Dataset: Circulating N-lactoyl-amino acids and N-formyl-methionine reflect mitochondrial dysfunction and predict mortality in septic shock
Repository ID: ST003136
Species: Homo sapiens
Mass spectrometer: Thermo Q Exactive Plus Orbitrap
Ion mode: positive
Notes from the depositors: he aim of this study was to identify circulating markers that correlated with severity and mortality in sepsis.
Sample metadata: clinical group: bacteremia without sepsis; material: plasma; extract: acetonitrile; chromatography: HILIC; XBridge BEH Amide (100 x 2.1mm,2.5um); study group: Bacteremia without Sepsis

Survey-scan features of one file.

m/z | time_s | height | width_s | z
640.369 | 258 | 7.2e4 | 5 | -
93.065 | 258 | 5.7e4 | 10 | -
442.117 | 258 | 5.5e4 | 5 | -
286.115 | 258 | 3.1e4 | 5 | -
289.041 | 259 | 3.0e5 | 6 | -
187.058 | 259 | 2.7e5 | 7 | -
245.077 | 259 | 1.3e5 | 6 | -
396.072 | 259 | 5.1e4 | 5 | -
402.111 | 259 | 5.1e4 | 6 | -
424.094 | 259 | 4.9e4 | 6 | -
192.102 | 259 | 4.1e4 | 6 | -
404.957 | 259 | 3.8e4 | 5 | -
142.086 | 260 | 7.6e5 | 6 | 1
263.139 | 260 | 2.1e5 | 6 | 1
137.069 | 260 | 1.6e5 | 10 | -
473.064 | 260 | 1.2e5 | 6 | -
160.043 | 260 | 1.0e5 | 5 | -
189.123 | 260 | 9.1e4 | 7 | -
391.117 | 260 | 5.7e4 | 5 | -
305.015 | 260 | 4.0e4 | 5 | -
96.081 | 260 | 3.8e4 | 7 | -
209.056 | 260 | 2.8e4 | 6 | -
276.181 | 262 | 5.1e5 | 6 | 1
88.076 | 262 | 3.9e5 | 21 | -
495.046 | 262 | 7.1e4 | 5 | -
618.385 | 262 | 5.0e4 | 7 | -
381.106 | 262 | 4.0e4 | 5 | -
346.908 | 262 | 4.0e4 | 6 | -
367.094 | 262 | 2.5e4 | 12 | -
546.254 | 262 | 2.5e4 | 7 | -
220.118 | 263 | 6.5e5 | 7 | 1
413.017 | 263 | 2.8e5 | 7 | -
434.999 | 263 | 1.3e5 | 7 | -
632.400 | 263 | 1.3e5 | 7 | 1
304.161 | 263 | 1.2e5 | 6 | -
615.373 | 263 | 9.7e4 | 6 | 1
403.320 | 263 | 6.4e4 | 6 | -
606.348 | 263 | 6.1e4 | 6 | -
385.310 | 263 | 6.0e4 | 5 | -
344.912 | 263 | 6.0e4 | 10 | -
492.958 | 263 | 5.5e4 | 6 | -
597.363 | 263 | 5.0e4 | 6 | -
244.968 | 263 | 4.2e4 | 9 | -
397.079 | 263 | 3.7e4 | 5 | -
185.989 | 263 | 2.9e4 | 6 | -
360.885 | 263 | 2.5e4 | 5 | -
114.066 | 264 | 4.9e5 | 43 | -
228.994 | 264 | 3.0e5 | 10 | 1
268.090 | 264 | 3.0e5 | 7 | -
159.149 | 264 | 2.5e5 | 10 | -
637.355 | 264 | 1.6e5 | 7 | 1
284.064 | 264 | 1.2e5 | 6 | -
659.337 | 264 | 7.9e4 | 7 | -
221.092 | 265 | 7.3e5 | 7 | -
100.076 | 265 | 5.7e5 | 7 | -
88.076 | 265 | 4.4e5 | 5 | -
267.115 | 265 | 3.5e5 | 7 | -
243.074 | 265 | 3.0e5 | 5 | -
220.108 | 265 | 2.5e5 | 31 | -
261.094 | 265 | 2.4e5 | 7 | -
160.097 | 265 | 2.0e5 | 5 | -
165.014 | 265 | 1.8e5 | 10 | -
164.071 | 265 | 1.4e5 | 10 | -
382.071 | 265 | 1.3e5 | 10 | -
322.176 | 265 | 1.2e5 | 6 | -
237.087 | 265 | 1.1e5 | 9 | -
265.056 | 265 | 8.6e4 | 6 | -
746.468 | 265 | 8.5e4 | 6 | 1
107.967 | 265 | 8.4e4 | 32 | -
274.165 | 265 | 6.6e4 | 6 | -
279.134 | 265 | 6.1e4 | 7 | -
344.158 | 265 | 5.8e4 | 6 | -
259.048 | 265 | 4.6e4 | 5 | -
418.047 | 265 | 4.5e4 | 9 | -
259.069 | 265 | 4.5e4 | 6 | -
283.089 | 265 | 4.4e4 | 5 | -
205.155 | 265 | 4.0e4 | 10 | -
119.126 | 265 | 3.7e4 | 15 | -
175.087 | 265 | 3.5e4 | 11 | -
604.311 | 265 | 3.5e4 | 10 | -
481.218 | 265 | 3.4e4 | 5 | -
249.998 | 265 | 3.0e4 | 17 | -
400.269 | 265 | 2.8e4 | 6 | -
485.275 | 265 | 2.8e4 | 10 | -
139.988 | 265 | 2.5e4 | 17 | -
122.060 | 265 | 2.5e4 | 12 | -
172.133 | 265 | 2.4e4 | 12 | -
80.050 | 267 | 5.4e5 | 21 | -
337.176 | 267 | 4.7e5 | 7 | 1
329.142 | 267 | 2.3e5 | 6 | -
319.165 | 267 | 2.3e5 | 5 | 1
87.094 | 267 | 2.0e5 | 6 | -
221.045 | 267 | 1.3e5 | 6 | -
127.050 | 267 | 1.3e5 | 6 | -
199.064 | 267 | 1.0e5 | 5 | -
115.075 | 267 | 8.8e4 | 6 | -
440.030 | 267 | 8.7e4 | 6 | -
173.129 | 267 | 7.6e4 | 7 | -
758.569 | 267 | 7.1e4 | 9 | -
275.124 | 267 | 5.0e4 | 7 | -
